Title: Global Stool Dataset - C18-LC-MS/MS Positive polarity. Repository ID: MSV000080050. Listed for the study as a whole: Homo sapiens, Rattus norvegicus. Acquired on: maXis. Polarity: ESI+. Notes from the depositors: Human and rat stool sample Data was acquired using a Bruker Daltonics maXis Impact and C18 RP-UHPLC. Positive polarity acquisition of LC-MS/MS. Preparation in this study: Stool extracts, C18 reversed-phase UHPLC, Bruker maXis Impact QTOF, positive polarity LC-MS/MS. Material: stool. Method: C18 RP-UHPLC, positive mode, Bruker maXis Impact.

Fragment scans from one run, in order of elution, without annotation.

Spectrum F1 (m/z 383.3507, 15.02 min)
{"ms2": [[112.0161, 6], [132.9944, 7], [133.9704, 6], [141.9947, 6], [181.9978, 6], [186.1145, 5], [187.1272, 72], [188.1297, 11], [189.1325, 5], [191.0014, 6], [200.1356, 7], [211.1261, 5], [213.1422, 11], [214.1458, 10], [217.0879, 7], [229.1836, 7], [237.1509, 5], [243.0647, 5], [247.9107, 7], [291.1585, 7], [297.1382, 8], [302.2448, 8], [368.2707, 5], [368.3272, 7], [379.8344, 5], [381.2109, 5], [381.4011, 5], [383.3517, 100]]}

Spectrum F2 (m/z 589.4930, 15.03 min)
{"ms2": [[98.9723, 5], [121.0722, 6], [142.1250, 6], [205.2321, 7], [221.0065, 6], [291.2841, 5], [293.2143, 42], [294.2179, 22], [295.1978, 6], [295.2260, 8], [301.8578, 6], [321.2462, 30], [321.3116, 9], [322.2469, 23], [322.3171, 5], [323.2516, 6], [343.0495, 5], [352.1624, 7], [355.1754, 5], [366.7312, 6], [407.1638, 7], [419.0618, 6], [437.1574, 5], [450.4061, 7], [576.0992, 6], [587.4084, 11], [587.4669, 7], [589.4924, 100]]}

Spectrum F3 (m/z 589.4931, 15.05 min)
{"ms2": [[70.0874, 2], [141.1810, 2], [160.1867, 3], [186.1562, 2], [263.9226, 3], [288.1576, 4], [293.1171, 3], [293.2151, 73], [293.7850, 3], [294.2184, 17], [321.2477, 28], [321.3078, 2], [321.3363, 3], [322.2621, 4], [429.9472, 2], [441.2521, 3], [463.4971, 3], [465.1504, 2], [488.7205, 3], [531.8167, 3], [541.3017, 2], [543.4775, 2], [554.8433, 3], [563.5013, 2], [575.2499, 3], [583.8154, 2], [587.4147, 4], [589.4941, 100]]}

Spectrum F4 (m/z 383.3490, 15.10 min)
{"ms2": [[173.1074, 2], [174.1160, 2], [186.1183, 7], [187.1262, 66], [188.1292, 9], [199.1262, 4], [200.1346, 4], [201.1425, 2], [213.1420, 4], [368.3252, 9], [369.3253, 3], [383.3496, 100]]}

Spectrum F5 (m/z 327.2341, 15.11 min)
{"ms2": [[99.9689, 10], [115.9685, 15], [117.9620, 12], [159.0157, 10], [160.9996, 11], [192.8753, 18], [202.8704, 10], [204.9460, 10], [212.8782, 11], [213.8721, 11], [215.8919, 22], [217.8792, 11], [217.9086, 14], [220.8794, 29], [222.8639, 15], [223.8602, 11], [228.8962, 20], [230.8627, 10], [233.9092, 15], [234.9028, 12], [235.8961, 13], [238.8884, 16], [239.1865, 10], [243.8851, 12], [245.0414, 10], [245.8776, 20], [325.2240, 18], [327.2329, 100]]}

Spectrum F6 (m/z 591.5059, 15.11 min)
{"ms2": [[139.1517, 8], [142.9429, 11], [159.8264, 8], [179.0670, 7], [254.2464, 7], [265.1628, 7], [293.2100, 35], [293.2578, 5], [294.1924, 7], [294.2159, 10], [294.7360, 7], [295.2299, 21], [297.9388, 5], [316.0863, 9], [321.2496, 5], [322.2319, 7], [323.1581, 5], [323.2596, 21], [324.2668, 5], [325.2949, 5], [465.1481, 5], [475.5113, 6], [530.7694, 5], [588.4565, 5], [589.3963, 6], [589.4973, 43], [589.6278, 6], [591.5057, 100]]}

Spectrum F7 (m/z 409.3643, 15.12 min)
{"ms2": [[109.0646, 5], [143.0071, 6], [143.0951, 6], [157.0143, 6], [173.1086, 7], [178.8596, 6], [185.1073, 7], [186.1187, 18], [187.1267, 42], [188.1307, 11], [189.1724, 6], [191.0691, 5], [199.1241, 6], [200.1201, 6], [213.1451, 11], [265.8851, 8], [271.2437, 7], [274.7084, 6], [297.0782, 6], [307.0413, 8], [339.1488, 7], [349.3312, 5], [361.3323, 5], [365.1892, 5], [394.3450, 11], [395.3532, 7], [407.1896, 6], [409.3642, 100]]}

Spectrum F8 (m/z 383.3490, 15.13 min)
{"ms2": [[161.1064, 1], [173.1127, 2], [174.1181, 5], [186.1186, 7], [186.1471, 1], [187.1254, 60], [188.1293, 9], [199.1254, 3], [200.1316, 3], [213.1409, 6], [214.1479, 2], [227.1561, 2], [355.3160, 2], [368.3251, 11], [369.3285, 4], [383.3490, 100]]}

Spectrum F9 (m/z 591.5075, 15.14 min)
{"ms2": [[116.0525, 12], [142.9429, 15], [176.0342, 15], [185.0585, 10], [195.0044, 14], [272.1052, 21], [283.2741, 11], [286.9325, 10], [293.2129, 100], [294.2151, 14], [295.2303, 21], [296.2324, 19], [321.2491, 24], [324.2672, 13], [338.0696, 10], [349.2716, 11], [378.1526, 10], [388.1873, 11], [405.6947, 14], [425.2918, 13], [427.1056, 12], [440.4442, 12], [481.2630, 14], [524.2544, 13], [560.1531, 10], [589.3052, 11], [589.4897, 84], [591.5070, 71]]}

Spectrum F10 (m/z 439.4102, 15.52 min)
{"ms2": [[99.0839, 12], [159.0198, 9], [160.0341, 8], [187.1237, 10], [199.0350, 9], [231.0475, 10], [285.0887, 9], [306.7957, 8], [313.1369, 8], [327.2204, 10], [337.1437, 10], [352.6893, 18], [353.1841, 14], [353.6791, 20], [358.0843, 12], [366.9935, 9], [370.0997, 8], [373.1845, 11], [386.3115, 7], [388.0207, 12], [403.2076, 16], [410.3823, 7], [412.6969, 9], [421.2287, 7], [435.0810, 8], [437.2056, 18], [437.2283, 18], [439.4087, 100]]}

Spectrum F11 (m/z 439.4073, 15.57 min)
{"ms2": [[140.9905, 9], [147.1119, 7], [149.1319, 10], [157.0307, 10], [157.9936, 7], [168.0452, 8], [169.0051, 7], [183.1936, 9], [190.9524, 9], [205.0443, 8], [216.1549, 8], [241.0703, 8], [270.2770, 7], [271.1764, 7], [271.9626, 8], [317.1665, 8], [326.2471, 8], [329.9556, 8], [352.6850, 22], [373.2303, 9], [378.1890, 8], [393.1837, 12], [396.2822, 7], [397.0942, 8], [405.2959, 11], [417.3698, 8], [437.2360, 14], [439.4085, 100]]}

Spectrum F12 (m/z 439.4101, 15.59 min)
{"ms2": [[97.0877, 11], [109.0784, 11], [119.0863, 11], [140.0997, 10], [173.0106, 10], [185.0464, 10], [185.9886, 10], [207.1044, 10], [213.1146, 11], [229.1567, 12], [271.0650, 11], [301.0948, 10], [303.1297, 11], [325.2173, 11], [327.2253, 10], [328.2331, 14], [344.6596, 11], [350.9542, 15], [353.6891, 12], [367.3283, 14], [370.2026, 11], [371.1714, 10], [395.1990, 12], [400.3011, 11], [404.2400, 10], [437.2409, 16], [437.3939, 12], [439.4076, 100]]}

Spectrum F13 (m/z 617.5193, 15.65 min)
{"ms2": [[103.0663, 3], [164.9186, 5], [233.0728, 6], [240.1078, 5], [278.3456, 4], [291.8844, 5], [303.8810, 4], [321.2439, 86], [322.2445, 23], [323.2565, 4], [323.2858, 4], [328.3937, 6], [387.2725, 5], [394.4601, 6], [433.2675, 6], [439.3945, 4], [452.7867, 5], [459.7713, 3], [489.5892, 4], [497.3119, 5], [514.9485, 4], [560.1820, 5], [573.4943, 5], [590.4500, 4], [591.5034, 4], [606.3010, 4], [608.5888, 3], [617.5178, 100]]}

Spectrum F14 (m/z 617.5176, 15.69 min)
{"ms2": [[321.2433, 99], [322.2448, 26], [323.2519, 4], [617.5184, 100]]}

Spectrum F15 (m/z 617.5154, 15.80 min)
{"ms2": [[158.9615, 5], [165.1149, 5], [171.8643, 5], [181.1567, 4], [199.1969, 7], [233.2119, 6], [283.1243, 4], [299.1964, 6], [304.0121, 4], [319.2634, 10], [320.9504, 5], [321.2433, 76], [322.2475, 24], [322.2923, 5], [323.0420, 5], [323.2591, 48], [323.3253, 5], [324.2486, 10], [329.9654, 6], [342.2127, 4], [362.2779, 4], [409.1334, 6], [456.2566, 4], [516.4732, 4], [553.5576, 6], [563.9886, 5], [575.3845, 5], [617.5195, 100]]}

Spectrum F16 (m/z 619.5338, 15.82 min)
{"ms2": [[163.1184, 1], [205.1062, 1], [247.1969, 1], [279.0750, 1], [290.3405, 1], [305.7404, 1], [319.1367, 1], [319.2652, 3], [321.2436, 17], [322.2483, 2], [323.2581, 48], [323.3113, 5], [324.2591, 10], [326.2747, 1], [406.4759, 2], [418.0996, 2], [419.0878, 2], [428.0181, 1], [433.9728, 1], [493.6516, 1], [499.8984, 1], [523.9354, 1], [524.1037, 2], [567.8328, 1], [610.5750, 1], [617.5174, 11], [617.9944, 1], [619.5322, 100]]}

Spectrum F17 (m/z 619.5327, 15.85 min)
{"ms2": [[158.1305, 1], [213.0123, 2], [240.8100, 2], [246.7876, 1], [316.9140, 1], [319.2625, 4], [321.2398, 3], [322.2343, 2], [323.2155, 1], [323.2582, 46], [323.3037, 1], [324.2591, 7], [324.3314, 2], [364.2894, 2], [369.1579, 2], [374.9936, 2], [393.2007, 2], [417.7906, 2], [511.7045, 2], [535.4544, 1], [538.8451, 2], [577.2547, 1], [614.7371, 2], [615.3730, 2], [617.5178, 5], [617.6829, 2], [617.9336, 2], [619.5333, 100]]}

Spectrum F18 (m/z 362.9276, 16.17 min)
{"ms2": [[91.9815, 8], [118.0855, 8], [120.0876, 6], [144.8461, 7], [156.0943, 6], [156.9573, 7], [158.1199, 7], [158.9649, 100], [158.9999, 9], [159.9622, 9], [160.9670, 9], [170.9605, 7], [203.1798, 8], [226.9515, 45], [226.9966, 6], [228.9535, 9], [228.9836, 8], [232.1315, 6], [249.0965, 6], [294.1656, 7], [310.2287, 6], [314.2363, 7], [325.9897, 7], [361.1308, 9], [361.1573, 10], [361.3008, 6], [361.3370, 7], [361.3708, 10]]}

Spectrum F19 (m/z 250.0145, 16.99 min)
{"ms2": [[58.9245, 10], [105.0685, 10], [113.9645, 30], [114.9655, 10], [115.9601, 100], [127.8631, 10], [131.0861, 10], [131.9753, 18], [133.1033, 11], [133.9678, 40], [134.9680, 18], [137.9650, 12], [159.0903, 10], [162.8749, 15], [164.9268, 10], [164.9961, 14], [167.9296, 10], [177.9109, 13], [178.9126, 10], [178.9969, 10], [180.9115, 13], [185.9263, 10], [188.9391, 10], [189.0265, 11], [204.9164, 13], [216.9448, 14], [219.1756, 12], [224.8263, 11]]}
